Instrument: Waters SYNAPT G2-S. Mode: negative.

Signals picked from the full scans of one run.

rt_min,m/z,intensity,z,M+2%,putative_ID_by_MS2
9.62,325.2756,1.5e3,-,-,
9.62,810.4927,1.4e3,-,-,
9.70,566.2902,1.4e4,1,-,
9.70,299.2592,7.7e3,1,-,
9.70,255.2333,7.2e3,1,-,
9.70,808.4764,1.0e3,1,-,
9.70,531.2740,9.9e2,-,-,
9.70,755.4735,7.9e2,-,-,
9.76,311.1690,1.5e6,1,4,
9.76,281.2487,7.7e4,-,-,
9.76,183.0121,1.6e4,1,6,C8H7O3S-
9.76,518.9680,9.2e3,-,-,
9.76,100.9333,5.0e3,-,-,
9.76,323.1692,4.8e3,1,-,
9.76,134.8945,3.7e3,-,-,
9.76,293.1795,3.2e3,-,-,
9.76,670.5928,2.8e3,1,-,
9.76,507.2733,2.8e3,1,-,
9.76,562.9584,2.2e3,-,-,
9.76,275.1690,1.8e3,-,-,
9.76,491.3603,1.4e3,1,-,
9.76,817.5252,1.3e3,-,-,
9.76,119.0502,1.3e3,-,-,
9.76,128.9284,1.2e3,-,-,
9.76,814.5249,8.4e2,-,-,
9.84,680.6213,2.3e4,1,11,
9.84,786.4947,1.7e3,-,-,
9.89,634.6157,1.6e3,1,-,
9.89,818.5185,1.1e3,-,-,
9.97,311.7344,9.4e2,-,-,
10.03,279.1639,1.0e4,1,-,
10.03,542.2900,6.2e3,1,-,
10.09,843.6616,2.2e3,1,-,
10.09,794.5006,1.2e3,-,-,
10.09,836.5619,8.3e2,-,-,
10.09,818.5600,7.8e2,-,-,
10.17,309.1748,1.9e5,1,-,
10.17,383.1905,1.2e4,1,-,
10.17,489.2785,5.5e3,1,8,
10.17,828.6600,4.9e3,-,-,
